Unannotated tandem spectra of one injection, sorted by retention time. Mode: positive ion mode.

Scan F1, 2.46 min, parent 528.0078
mass	relative abundance
124.9997	5
184.0724	51
185.0757	23
186.0770	22
343.3100	4
508.3646	23
509.3692	5
526.3759	100

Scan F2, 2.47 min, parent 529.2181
mass	relative abundance
104.1085	5
184.0730	12
185.0757	9
186.0790	15
187.0796	8
470.3037	27
508.3694	4
509.3564	5
509.3967	4
510.3695	10
511.3675	10
524.3670	8
525.3663	6
526.3752	27
527.3765	100

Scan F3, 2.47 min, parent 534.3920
mass	relative abundance
104.1077	4
184.0724	4
185.0779	5
341.3002	6
433.1545	5
470.3079	29
475.2173	4
506.3695	4
517.2787	5
527.3773	24
528.3814	33
529.3777	100
534.3849	22

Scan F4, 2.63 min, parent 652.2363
mass	relative abundance
337.0240	22
393.0856	22
469.1166	12
525.1797	54
581.2431	100
635.2820	4
637.3045	39

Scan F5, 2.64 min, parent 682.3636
mass	relative abundance
525.1799	2
581.2416	9
637.3051	20
659.2872	12
682.3627	100

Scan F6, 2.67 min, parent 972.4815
mass	relative abundance
581.2435	16
637.3041	100
638.3126	16
654.3312	32
972.4841	24

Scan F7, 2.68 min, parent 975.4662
mass	relative abundance
581.2434	20
582.2469	5
637.3055	100
638.3096	37
639.3118	4
654.3304	13
655.3352	7
659.2872	50
660.2914	23
975.4630	36

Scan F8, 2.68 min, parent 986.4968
mass	relative abundance
581.2415	13
637.3049	100
638.3083	14
654.3307	20
659.2858	15
660.2909	8
682.3629	92
683.3651	8
975.4616	32
975.9611	5
986.4995	8

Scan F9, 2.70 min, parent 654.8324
mass	relative abundance
337.0241	9
393.0860	9
469.1172	5
525.1794	26
526.1833	8
581.2405	87
582.2451	34
637.3020	100
638.3065	96

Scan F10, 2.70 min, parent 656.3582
mass	relative abundance
527.1853	6
581.2410	4
582.2451	11
583.2482	33
637.3026	4
638.3066	6
639.3088	100

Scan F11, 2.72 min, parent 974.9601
mass	relative abundance
581.2397	13
637.3024	100
638.3062	17
639.3085	8
640.3123	4
654.3293	18
659.2845	62
660.2872	7
738.4163	14
974.9561	14

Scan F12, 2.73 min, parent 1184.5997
mass	relative abundance
397.1994	4
531.2727	100
548.2987	7
637.3027	15
654.3289	5
974.9577	5
1184.5952	42

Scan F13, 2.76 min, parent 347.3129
mass	relative abundance
89.0622	14
125.0036	6
133.0890	11
147.1146	24
151.0961	100
157.0140	9
197.1559	6
211.1429	7
245.1384	7
305.2344	10
319.2715	10
319.2939	18
329.2798	10
330.1948	8
336.2414	8
336.3266	67
337.0125	8
337.0238	6

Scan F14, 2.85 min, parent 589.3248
mass	relative abundance
59.0626	35
263.1285	3
397.2006	2
531.2742	20
576.3298	6
589.3270	100

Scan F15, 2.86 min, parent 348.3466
mass	relative abundance
57.0788	2
71.0845	2
85.1047	3
95.0837	2
113.0581	4
136.0612	2
239.2366	9
313.2340	4
313.2757	42
331.2568	6
331.2883	13
348.3459	100

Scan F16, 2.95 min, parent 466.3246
mass	relative abundance
117.1087	2
133.0828	4
239.1484	12
267.1931	3
294.3146	29
301.1394	7
312.3277	16
392.2966	2
396.2628	2
413.2047	1
413.2655	30
413.3195	3
413.3682	1
448.3069	6
448.3263	4
449.3846	2
466.3293	100

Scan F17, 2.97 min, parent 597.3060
mass	relative abundance
59.0616	13
355.3180	2
455.1353	9
473.1489	2
501.2969	11
537.2821	4
538.3865	5
560.1328	4
560.3690	26
597.3076	100

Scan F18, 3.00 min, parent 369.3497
mass	relative abundance
123.1182	3
147.1163	7
155.0835	4
197.1273	13
352.2415	6
352.2667	11
369.3486	100

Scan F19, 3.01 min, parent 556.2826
mass	relative abundance
159.0804	22
184.0728	6
223.0625	8
225.0610	6
287.0057	6
301.0590	8
355.0698	9
356.0697	5
357.0667	22
371.0994	12
371.2287	6
372.1039	9
373.0988	34
478.3282	5
483.1923	6
496.3380	35
539.2518	100

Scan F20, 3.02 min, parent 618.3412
mass	relative abundance
88.1127	38
531.2717	14
557.1596	19
616.1744	100

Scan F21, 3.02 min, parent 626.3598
mass	relative abundance
88.1135	18
531.2744	25
559.1666	14
616.1727	41
618.1779	72
618.3777	100
618.4739	4
626.3575	60

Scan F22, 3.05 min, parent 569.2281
mass	relative abundance
223.0624	4
285.0094	4
299.0635	4
355.0707	10
371.1002	13
420.1875	4
553.2561	7
554.2578	85
569.2299	100

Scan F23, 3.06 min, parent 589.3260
mass	relative abundance
59.0627	50
119.0853	3
263.1269	6
397.2038	5
411.1806	3
531.2722	55
576.3309	17
589.3258	100

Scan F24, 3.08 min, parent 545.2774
mass	relative abundance
165.0301	4
183.0411	17
229.0017	36
379.1075	9
435.1690	100
545.2798	34

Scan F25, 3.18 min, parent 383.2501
mass	relative abundance
323.2260	24
341.2369	97
359.2473	72
367.2822	100
381.3001	24
383.2548	64

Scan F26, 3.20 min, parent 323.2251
mass	relative abundance
56.9688	32
71.9574	10
84.0889	14
124.0909	4
137.1567	9
222.1217	17
223.0882	17
231.1600	6
243.1326	18
261.1391	42
267.1962	24
269.1399	43
285.1401	19
302.1651	20
302.3094	76
302.3258	13
306.2551	13
323.2219	100

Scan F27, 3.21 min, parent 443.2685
mass	relative abundance
301.1399	6
309.2126	6
323.2253	10
327.2193	35
341.2368	76
345.2324	29
359.2472	56
369.2861	41
383.2449	22
401.2553	16
413.2654	100
443.2688	68

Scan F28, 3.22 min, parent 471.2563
mass	relative abundance
301.1401	2
309.2113	5
327.2206	17
341.2368	47
345.2317	19
359.2464	31
359.2751	2
369.2851	13
383.2416	5
383.2807	5
387.2746	2
401.2974	6
413.2649	19
443.2657	20
443.3083	3
443.3315	7
471.2553	100

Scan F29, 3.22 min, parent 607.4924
mass	relative abundance
184.0733	9
313.2749	8
323.2251	8
341.2372	36
359.2467	33
369.2855	7
458.2434	16
459.2461	68
471.2381	8
471.2572	19
478.3338	12
496.3358	46
496.3563	8
518.2789	11
518.3195	100
518.3585	27
547.2484	13
607.4945	39

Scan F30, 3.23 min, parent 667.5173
mass	relative abundance
327.2213	5
341.2368	7
345.2330	4
359.2473	5
557.1647	18
607.4961	10
616.1763	100
616.3470	8
667.5177	56

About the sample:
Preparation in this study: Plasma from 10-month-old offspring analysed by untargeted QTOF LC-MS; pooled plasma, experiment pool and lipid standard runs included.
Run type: pooled QC
Title: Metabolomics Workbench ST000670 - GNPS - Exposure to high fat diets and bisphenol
